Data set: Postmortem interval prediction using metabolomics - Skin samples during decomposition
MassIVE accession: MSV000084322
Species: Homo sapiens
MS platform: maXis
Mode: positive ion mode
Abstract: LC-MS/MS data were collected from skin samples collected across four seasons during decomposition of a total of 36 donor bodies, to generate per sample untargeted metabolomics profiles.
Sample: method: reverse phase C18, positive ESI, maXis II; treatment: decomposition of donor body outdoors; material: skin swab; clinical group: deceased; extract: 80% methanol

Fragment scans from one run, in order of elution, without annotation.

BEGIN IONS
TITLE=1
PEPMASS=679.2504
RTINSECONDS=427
215.1080 4
227.1314 3
241.1885 3
337.0123 4
337.1005 58
338.1047 8
351.1549 3
365.0294 4
365.0628 9
365.1348 100
366.1324 29
377.2000 3
415.2435 3
498.4159 3
676.4418 4
676.5011 4
677.3287 8
677.4113 11
677.4816 48
END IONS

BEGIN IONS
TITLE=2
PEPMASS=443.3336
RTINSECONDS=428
111.1210 37
159.1139 33
167.1477 45
168.1053 33
169.0703 35
171.0999 39
175.1138 39
180.1831 33
191.0928 58
201.1262 49
203.0871 33
212.1502 35
233.0775 51
249.1569 39
255.1744 35
258.1102 35
261.1477 52
261.1731 35
263.2414 44
279.2052 33
285.1513 60
285.2020 44
299.1423 46
299.2337 100
343.2997 60
371.2129 37
383.3286 64
407.3150 54
408.3120 54
413.2437 33
424.3609 54
425.3104 58
426.3093 57
441.2979 63
441.3331 52
441.3765 55
END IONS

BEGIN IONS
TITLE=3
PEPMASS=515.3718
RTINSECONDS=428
105.0598 73
127.1493 70
136.9896 60
168.1864 53
177.0830 43
180.9691 100
185.1004 52
199.0888 72
211.0615 43
231.1993 69
238.2233 42
239.1168 89
241.1688 64
243.1181 57
253.1502 41
262.2108 43
265.2422 51
271.1209 61
282.1798 76
293.2055 74
318.1597 50
319.1985 60
321.2445 42
325.2609 58
327.2576 59
331.2082 48
336.2969 42
337.1889 51
365.1361 57
436.3195 45
496.3759 50
512.3561 42
513.2458 42
513.2810 59
513.3193 52
513.3434 69
END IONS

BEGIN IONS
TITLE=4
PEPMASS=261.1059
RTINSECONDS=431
136.1224 70
143.1079 89
179.1868 100
217.0655 41
244.1286 23
END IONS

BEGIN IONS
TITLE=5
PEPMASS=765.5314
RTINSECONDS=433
95.0866 5
122.0678 6
127.1165 5
169.9948 5
175.1126 6
175.1432 6
236.1477 13
238.1609 5
303.1924 4
313.2379 4
331.2292 4
337.0969 6
346.1481 4
371.1812 4
435.3338 4
437.2694 5
437.3351 6
451.3378 5
465.2999 6
467.3466 5
470.3411 6
472.3709 13
473.3456 6
480.3662 5
486.3246 11
494.3335 5
730.5858 8
732.5751 5
746.5453 13
747.5251 8
748.5310 8
748.5696 11
749.5543 4
750.5659 6
763.4478 6
765.5302 100
END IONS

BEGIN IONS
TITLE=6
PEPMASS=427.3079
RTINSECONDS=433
111.1133 8
125.0912 11
129.0888 7
149.1330 6
164.1535 8
165.9813 6
167.1363 9
169.1130 7
175.1037 5
184.0823 6
185.1333 8
213.0411 7
213.9826 7
221.1007 8
223.0539 7
247.1355 5
247.2363 7
251.1755 7
261.2111 12
269.2377 7
271.1739 6
283.2759 6
285.1774 8
300.2615 5
301.1797 5
323.2799 8
325.2818 6
345.2249 6
382.1336 6
408.2930 8
408.3216 7
410.3564 7
411.3239 8
425.3157 13
425.3475 15
427.3086 100
END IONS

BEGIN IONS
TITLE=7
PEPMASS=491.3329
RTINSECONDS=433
115.0775 13
167.0663 15
210.9354 12
211.0184 25
211.0937 96
212.0683 14
212.0958 16
247.0731 14
247.1664 12
252.1215 14
257.0829 15
261.1839 18
265.1594 12
266.1746 16
275.2674 13
283.1694 15
283.1852 19
314.2798 15
320.2372 13
321.2145 13
331.1326 15
331.2610 17
351.1792 12
382.3188 14
456.3728 15
470.2848 15
471.3570 19
471.4008 15
472.3795 14
473.3473 20
488.3569 21
489.3022 21
489.3297 18
489.3785 38
489.4617 19
491.3260 100
END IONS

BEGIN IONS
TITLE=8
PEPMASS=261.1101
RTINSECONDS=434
259.2507 5
261.1122 100
END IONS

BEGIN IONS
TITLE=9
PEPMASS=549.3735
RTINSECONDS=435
163.1431 3
173.0731 3
178.0989 4
195.1047 4
222.1636 3
252.1438 4
263.1622 3
264.2501 4
269.2079 3
270.2483 3
292.2589 3
295.2442 3
309.1155 3
309.2303 3
333.1325 3
335.1371 5
337.0952 19
338.1078 11
351.1418 3
360.2849 3
388.2808 4
411.3098 3
413.3211 3
421.2491 3
456.3246 4
465.3194 6
515.3840 3
528.4136 3
529.3801 3
531.3906 3
546.3500 7
546.3917 5
546.4395 4
547.3057 8
547.3572 7
549.3727 100
END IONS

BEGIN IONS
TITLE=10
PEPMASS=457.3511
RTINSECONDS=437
116.0686 6
137.1223 5
139.0845 6
149.0422 8
165.0846 5
173.1123 10
181.0822 6
183.0542 6
187.1355 5
191.1760 8
201.1238 6
203.0983 6
203.1825 5
207.2077 6
211.1993 9
239.1544 7
245.2271 5
251.2482 6
285.1960 7
295.2083 5
297.2210 6
396.3647 6
411.3105 10
412.3013 7
413.3674 6
419.3329 7
420.3376 10
421.3369 8
422.3607 7
437.3318 30
437.3689 8
439.3525 18
440.3409 7
441.3602 6
455.3458 82
457.3491 100
END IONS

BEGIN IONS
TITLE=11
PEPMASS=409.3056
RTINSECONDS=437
105.0733 18
111.1181 19
125.1322 47
140.1082 23
159.0896 19
161.1342 23
163.1105 19
167.0786 22
173.0487 19
173.0947 25
175.1432 34
183.1004 32
184.0779 20
185.1207 21
187.1099 25
191.1115 33
195.1306 32
199.1442 20
203.1318 19
231.1403 19
251.1504 20
255.1794 19
263.1425 19
268.1702 29
269.2122 29
311.2435 20
325.1925 18
339.2364 22
391.2846 45
391.3400 35
392.3031 41
392.3397 33
393.2835 28
393.3251 23
407.2713 30
409.3072 100
END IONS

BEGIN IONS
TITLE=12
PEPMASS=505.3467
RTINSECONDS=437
81.0634 4
122.0632 3
167.0860 3
172.0896 2
188.0763 2
191.0791 3
191.0933 3
195.1265 2
208.1572 2
244.0565 2
251.1600 2
251.2358 4
257.2567 2
261.1082 2
265.1212 4
267.1505 3
269.0694 2
277.1813 2
279.2224 4
283.2045 2
313.2571 3
319.1779 2
342.0069 3
359.2292 3
381.3066 2
425.3271 2
463.3204 2
470.3215 2
473.2672 2
484.3576 2
485.3199 2
488.4109 3
502.3802 5
503.3384 4
503.3892 3
505.3466 100
END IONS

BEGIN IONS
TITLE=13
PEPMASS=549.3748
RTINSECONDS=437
95.0829 10
142.0963 6
178.0498 5
181.1180 7
209.0832 8
211.1017 9
220.1289 6
229.1362 6
233.0615 11
233.0833 7
234.0609 7
235.0860 8
236.1229 6
237.1630 6
252.2715 7
261.1048 9
295.0698 6
305.2094 6
313.1284 6
337.0809 16
337.1077 34
337.3176 6
338.1062 19
339.1008 12
365.0644 6
367.1935 5
370.2288 6
371.0186 6
421.2190 8
421.3526 9
546.3483 10
546.4125 17
547.3316 15
547.3618 11
547.4049 12
549.3668 100
END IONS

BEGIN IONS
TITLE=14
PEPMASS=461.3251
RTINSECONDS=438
95.0897 6
97.0299 7
119.0862 6
121.0611 6
161.1019 6
167.1484 7
176.1498 10
179.1450 8
184.0691 10
187.1288 6
193.0866 5
195.1679 6
207.1737 6
211.1483 5
233.1521 7
236.1585 8
259.2326 8
276.2527 7
281.2271 7
383.8427 7
385.1970 5
385.3479 8
415.3128 6
421.2672 6
423.3184 12
441.2202 5
441.3750 8
443.3496 5
445.3308 6
445.3622 5
458.3517 6
459.1614 7
459.2584 6
459.3190 12
459.3552 13
461.3206 100
END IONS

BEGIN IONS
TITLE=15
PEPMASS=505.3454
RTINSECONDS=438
93.0678 5
95.0889 5
97.0644 7
158.0694 6
189.1639 5
199.0967 8
225.0588 7
225.1101 4
227.0164 7
237.1445 7
254.0737 5
261.2175 6
263.1670 5
263.1967 7
267.1627 7
279.2163 10
279.2412 7
289.1831 5
305.1474 5
311.2355 5
332.2493 8
344.0890 5
362.2291 6
407.2156 5
409.3237 6
433.2561 4
440.3151 5
464.3278 5
487.3405 8
497.2998 8
502.3388 7
502.3727 11
503.2929 7
503.3326 19
503.3687 9
505.3502 100
END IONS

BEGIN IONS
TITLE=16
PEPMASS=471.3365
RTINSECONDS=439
95.0460 6
109.1047 6
132.1080 8
133.1053 6
151.0781 6
151.1143 5
157.0951 6
159.0939 5
165.0973 5
167.1453 5
173.1000 5
181.1257 6
187.0494 7
217.1469 5
221.0315 5
221.1507 5
233.1572 7
279.2504 5
281.2473 15
293.2729 6
297.2294 5
299.2310 7
299.2644 20
318.2500 6
327.2800 14
333.1737 5
346.2874 5
411.3168 17
424.1625 5
437.1718 6
456.3582 10
456.3871 6
468.4106 5
469.2876 10
469.3325 13
471.3307 100
END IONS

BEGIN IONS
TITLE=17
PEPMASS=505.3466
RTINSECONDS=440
136.1116 4
141.0554 3
153.0755 3
165.1236 3
172.9961 3
174.1248 3
197.0844 5
210.0919 4
223.0856 4
233.1137 8
233.1593 5
239.1494 4
247.1320 6
261.2265 5
263.2405 5
266.0895 5
276.1007 4
293.2092 5
297.2271 4
300.2215 4
333.1981 6
334.2686 4
352.2792 4
375.1984 5
379.2971 4
443.2764 4
447.2886 4
465.3062 5
470.3529 5
485.3169 5
485.3574 3
487.3321 4
502.2834 11
502.3788 100
503.3813 42
505.3458 92
END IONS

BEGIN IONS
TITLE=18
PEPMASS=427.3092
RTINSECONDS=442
81.0732 11
91.0548 10
109.0983 10
112.0899 8
125.1424 14
131.0738 9
137.1340 12
161.1281 8
163.1510 14
169.1103 12
175.0910 11
184.1168 9
199.1449 15
211.1493 12
225.1599 10
254.1501 8
255.1452 8
269.1978 12
273.1735 9
285.1828 14
287.1888 12
288.2167 9
295.2147 13
306.2050 9
310.2642 9
312.2093 9
340.2317 17
340.2547 16
393.3337 12
407.3088 9
409.3311 15
411.3257 14
411.3529 9
412.2097 9
425.3309 21
427.3079 100
END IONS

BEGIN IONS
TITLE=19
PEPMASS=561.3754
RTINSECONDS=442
85.1046 5
124.0531 8
165.0876 16
173.0907 4
195.0960 4
207.0878 5
207.1198 14
207.1384 24
213.0883 5
221.1520 5
222.0578 5
249.1449 40
250.1416 5
251.0959 11
251.1237 12
256.1584 6
260.1429 4
267.1140 8
267.1528 82
269.2200 4
273.2538 6
290.1365 5
299.1489 5
335.2169 44
336.2211 8
397.2971 5
400.3746 8
417.2759 5
476.2583 5
501.3757 8
502.3470 6
549.1386 5
558.3657 5
559.3790 19
559.4400 13
561.3809 100
END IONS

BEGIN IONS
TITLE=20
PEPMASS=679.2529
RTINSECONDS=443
95.0488 4
109.0601 4
159.0572 4
171.1103 4
179.1102 3
184.0394 3
194.1174 4
198.0709 5
199.1330 4
236.1415 7
268.2087 5
291.1935 4
303.1814 4
311.1220 4
313.1175 3
319.1956 4
331.2243 4
337.0643 13
337.1076 58
338.1042 16
365.0766 12
365.1337 100
366.1268 30
367.1614 4
369.2949 5
380.1671 5
380.2897 4
416.2347 5
416.2615 5
597.9145 4
643.4988 4
676.3861 4
676.4626 5
677.2309 6
677.4169 6
677.4443 8
END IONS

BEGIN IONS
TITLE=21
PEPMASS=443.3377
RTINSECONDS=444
95.0463 7
99.0820 7
111.1208 7
133.1012 7
173.1376 8
191.1119 9
192.1137 5
203.1346 6
217.1835 6
218.0503 8
225.1785 7
227.1703 6
241.1015 6
241.1502 8
247.2525 6
265.1865 6
279.0885 6
281.1362 7
283.1039 7
283.1920 6
283.2303 6
299.1972 6
307.2056 6
326.2702 7
333.1034 6
335.2504 6
346.2026 6
389.2022 7
423.2719 8
425.3385 7
426.3106 8
427.3519 6
428.3101 7
441.2696 8
441.3095 17
443.3373 100
END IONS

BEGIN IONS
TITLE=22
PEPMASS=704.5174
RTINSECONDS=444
128.1551 7
149.1326 10
156.0377 9
165.0764 9
169.1034 9
184.0379 9
184.0742 100
185.0685 7
186.0762 8
189.1159 8
192.1140 7
211.2105 12
213.1082 7
265.2778 7
311.2519 9
337.2054 7
365.0615 7
365.1354 65
366.0699 7
377.2345 7
393.1900 8
411.3690 8
449.2413 7
507.2884 7
549.0325 8
549.3852 10
549.4816 67
550.4711 18
563.4954 38
564.4986 18
701.3972 9
701.4730 18
701.4977 14
702.4285 8
702.4915 30
704.5139 61
END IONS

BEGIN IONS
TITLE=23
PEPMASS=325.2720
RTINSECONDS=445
95.0884 4
102.0536 2
109.0585 4
121.9560 1
141.1245 3
161.1426 1
174.1202 3
182.1572 3
191.1846 3
193.1039 3
195.1777 2
199.1709 2
215.1800 3
216.1192 1
217.0664 2
231.1460 3
265.2496 2
278.1867 3
290.1529 2
307.2071 2
309.2518 3
323.2802 3
325.2683 100
END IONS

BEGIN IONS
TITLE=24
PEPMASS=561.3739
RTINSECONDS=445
108.0850 8
165.0906 8
207.1383 53
215.1136 6
247.1345 8
249.1062 10
249.1500 53
250.1537 13
251.1221 14
252.1281 10
255.1539 8
257.0979 6
264.1978 6
266.1130 8
267.1618 43
268.0694 6
268.1455 18
269.1596 9
271.1462 6
273.1660 6
298.1390 14
335.1834 8
335.2264 21
336.2113 8
383.3226 6
443.2704 6
450.1084 6
483.3453 7
501.3600 15
502.3595 8
541.4308 6
545.3660 6
558.4174 13
559.2879 9
559.3732 13
561.3797 100
END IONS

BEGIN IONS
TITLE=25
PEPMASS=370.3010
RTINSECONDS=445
91.0596 79
95.0799 79
130.0581 96
151.1372 53
153.0949 69
186.0781 72
213.1830 44
226.2367 84
227.0870 61
227.1758 83
231.1204 65
251.9600 87
255.1491 60
263.1476 68
283.2658 81
291.2053 52
297.1839 79
303.2667 39
337.1899 39
345.2102 57
352.3626 100
353.3057 67
353.3547 55
368.1964 49
368.3857 41
END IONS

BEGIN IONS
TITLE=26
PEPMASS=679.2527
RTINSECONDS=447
111.0854 4
201.1011 3
211.2064 4
213.1122 3
213.1367 4
215.1283 8
261.8851 3
279.1812 4
280.2071 5
312.0619 4
326.3027 4
333.1748 4
337.0397 9
337.1017 59
337.2761 4
338.0721 3
338.1095 15
365.1311 100
366.1336 16
367.1404 4
421.1478 4
479.2424 3
480.2965 3
523.4626 6
677.3840 7
677.4256 6
677.4607 7
END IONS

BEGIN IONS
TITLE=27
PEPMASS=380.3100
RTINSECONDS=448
81.0718 27
93.0635 22
116.0732 63
137.0988 22
143.0927 26
159.0842 18
173.1358 36
209.1553 5
221.1993 33
230.8491 6
239.2367 27
246.0910 16
257.1455 18
257.1956 9
266.9862 29
271.2444 31
273.2611 18
289.1993 18
310.1665 15
314.2063 21
319.3038 12
336.1560 12
362.2979 27
378.2564 15
378.3190 13
378.3737 26
380.3114 100
END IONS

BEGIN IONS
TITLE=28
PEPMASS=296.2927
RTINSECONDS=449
100.0723 5
102.0943 4
109.1036 5
111.1200 1
114.0926 5
128.0985 4
145.1025 4
147.1367 4
156.1289 7
181.1522 4
183.1229 6
188.1575 3
212.1981 7
226.2114 9
240.2110 4
247.2453 4
252.2665 2
255.2424 6
257.2405 5
260.2673 1
265.2272 5
265.2700 1
277.1866 2
277.2191 12
279.2270 4
296.2897 100
END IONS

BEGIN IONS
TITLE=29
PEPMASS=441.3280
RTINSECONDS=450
95.0911 18
98.0980 18
109.1032 32
121.0975 14
123.0836 21
125.0967 17
139.1535 16
141.1292 18
161.1080 18
173.1324 15
178.0852 15
184.0842 16
189.1657 15
191.1625 20
199.1384 21
206.0860 15
215.1266 16
222.1518 15
233.0920 17
243.1424 17
245.2279 15
272.2045 17
285.1936 14
293.2230 19
327.2296 18
327.2779 18
399.3550 16
403.2747 16
421.3419 20
423.2917 23
423.3370 43
424.3317 25
425.3159 29
425.3376 30
439.3136 18
441.3275 100
END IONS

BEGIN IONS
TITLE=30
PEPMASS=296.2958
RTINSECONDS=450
107.0659 15
125.0426 12
128.1080 22
142.1276 18
151.1119 10
165.1331 16
169.1655 14
183.1361 15
185.1065 14
212.1887 10
213.1548 16
237.1481 11
239.2168 17
247.2220 14
253.0523 4
259.1977 15
261.2184 16
279.2148 10
280.2175 10
294.1977 14
296.2966 100
END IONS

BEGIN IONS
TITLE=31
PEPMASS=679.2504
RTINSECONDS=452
81.0308 3
161.1356 4
177.1606 4
221.1544 3
234.1210 5
238.2091 3
309.2205 4
336.9820 3
337.1071 67
338.1007 15
342.1052 4
365.0741 8
365.1333 100
366.1243 13
367.1209 3
379.2121 4
428.2714 3
508.4284 3
523.4734 4
547.2760 3
675.4703 5
676.4557 7
677.3483 3
677.4474 12
END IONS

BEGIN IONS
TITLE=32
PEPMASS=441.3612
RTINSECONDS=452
93.0732 33
94.0648 40
95.0821 53
109.0981 28
115.0795 36
131.0772 39
139.1149 42
145.0809 29
163.1475 79
173.0262 30
175.1475 100
180.0961 32
187.1063 39
191.1797 36
205.1654 47
219.1640 57
229.1536 43
231.2036 54
233.0156 30
233.1896 32
245.2313 32
257.1617 29
269.0598 33
279.1884 33
293.2101 76
295.2381 40
299.2318 36
327.2307 35
327.2625 55
345.2654 32
423.2753 42
423.3439 71
424.3720 74
425.3375 45
439.3228 33
439.3719 37
END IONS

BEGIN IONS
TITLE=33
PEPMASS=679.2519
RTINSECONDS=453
123.0794 5
132.0680 4
143.1089 4
161.1353 3
207.1439 4
233.0695 4
237.1226 4
243.0956 3
257.1116 4
309.2234 3
316.1842 4
332.1697 4
335.3107 4
337.0530 5
337.0984 59
338.0979 12
348.1975 4
365.1345 100
366.1410 34
367.1366 10
371.3333 4
382.2549 4
385.1000 4
463.3358 4
501.3675 4
505.2972 4
521.2336 4
523.5052 5
543.4161 3
656.4453 4
662.5427 5
675.4561 8
676.4515 12
676.5054 8
677.2421 6
677.4641 13
END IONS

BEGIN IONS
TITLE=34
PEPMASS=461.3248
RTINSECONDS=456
107.0871 30
137.0476 36
139.0921 41
159.1107 30
164.0714 39
169.0996 32
173.0989 44
175.1104 30
176.0779 41
177.0739 39
181.0839 36
189.0929 31
191.1719 58
197.1249 31
197.1421 46
199.1522 37
207.1096 36
215.1258 41
225.0377 32
237.1521 60
259.1688 47
261.1181 43
275.1684 41
313.2597 44
323.2122 35
327.1599 36
337.2713 37
347.2485 47
397.3119 41
409.3204 43
423.3702 42
441.3708 65
443.3134 100
445.3137 57
459.3234 46
459.4047 37
END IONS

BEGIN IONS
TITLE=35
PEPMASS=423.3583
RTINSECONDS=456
109.1039 11
159.1239 11
171.1237 9
173.1352 11
175.1464 15
179.1455 19
180.9695 12
187.1545 12
189.1627 11
203.1434 9
217.1583 10
219.1719 12
221.1899 16
227.1512 12
229.1713 9
231.1983 10
239.1756 16
241.2104 9
243.2109 22
245.2178 11
255.1875 9
267.2072 22
269.1919 11
279.2029 9
283.2386 14
285.2375 11
295.2462 14
309.2477 15
323.2708 10
339.2687 9
340.2725 11
405.3069 13
405.3562 43
407.3214 11
421.3539 10
423.3602 100
END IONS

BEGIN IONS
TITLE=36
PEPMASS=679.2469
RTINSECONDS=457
111.1138 4
211.1465 3
223.0440 4
227.1709 5
233.1439 3
236.0922 4
253.1702 4
258.1353 4
259.2029 4
266.1666 4
279.2420 4
285.1251 4
309.0986 3
327.1217 4
336.2246 4
337.1069 25
338.0921 8
338.1208 5
352.2878 4
365.0215 6
365.0679 12
365.1342 100
365.2411 3
366.1345 14
367.1262 4
377.2555 3
380.1906 4
447.3510 4
489.3131 3
523.4694 4
589.3257 4
675.4474 5
676.4611 9
677.3541 13
677.4132 7
677.4667 10
END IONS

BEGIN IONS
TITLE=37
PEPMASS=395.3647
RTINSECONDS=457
97.0883 15
109.1071 20
125.1326 14
149.1201 16
170.9961 12
173.0637 13
174.9952 15
183.1228 12
190.9963 17
199.1469 13
201.1591 14
203.0224 17
213.1142 17
214.1682 17
218.9158 13
223.1368 13
235.1560 14
247.2303 16
255.2036 26
261.2183 17
261.2619 19
277.2793 13
283.2261 16
298.2402 13
313.2966 12
321.3262 12
323.1641 16
331.1850 16
333.2500 13
338.0978 13
340.2279 18
349.2004 12
380.3191 21
393.2128 16
393.2797 35
395.3610 100
END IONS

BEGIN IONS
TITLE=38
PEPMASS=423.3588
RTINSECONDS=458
83.0894 22
99.0796 29
109.0883 23
121.1007 24
147.1160 28
161.1359 27
173.1310 22
177.0823 24
177.1619 22
180.9709 23
181.9955 27
189.1113 30
199.0058 27
237.0641 22
247.2343 43
255.2143 23
256.0782 29
265.2455 100
277.2298 43
283.2463 44
285.2048 28
292.2602 74
307.2046 28
311.1216 28
319.3513 30
331.2010 59
375.3093 22
403.3649 38
405.2533 28
405.3464 33
406.3438 22
407.3040 37
408.3232 35
420.2654 22
421.2857 86
423.3530 52
END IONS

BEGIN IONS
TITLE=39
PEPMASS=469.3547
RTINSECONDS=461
107.0899 36
133.0968 36
135.1089 30
139.1088 24
149.1396 25
159.0862 29
168.0928 30
169.0767 24
195.1406 44
200.1498 27
206.1893 38
211.1321 34
214.8445 24
215.1791 24
231.1424 24
239.1532 28
245.2288 25
283.0879 29
293.1902 72
297.2345 26
299.2293 29
301.2229 32
315.2289 31
370.2321 27
403.3543 28
411.3183 27
412.2939 28
425.3516 100
435.3257 65
445.3343 36
449.3745 44
453.3230 59
453.3382 61
467.2968 53
467.3834 46
469.3507 61
END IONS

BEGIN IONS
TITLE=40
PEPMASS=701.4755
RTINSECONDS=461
86.0778 15
95.0856 24
110.1090 14
173.1149 14
184.0432 40
184.0710 100
185.0692 19
197.0645 18
211.2057 14
227.1248 15
233.0711 17
251.1322 20
257.1417 17
266.1605 15
315.1352 17
329.2461 14
395.3620 15
410.4211 16
435.3361 13
445.1994 14
478.4479 14
505.3875 13
508.4905 15
517.2859 13
525.3911 13
532.3345 14
549.4938 53
550.4855 16
563.5135 31
564.2469 17
564.5105 22
622.4338 16
686.4125 14
699.3723 17
699.4142 20
699.4459 30
END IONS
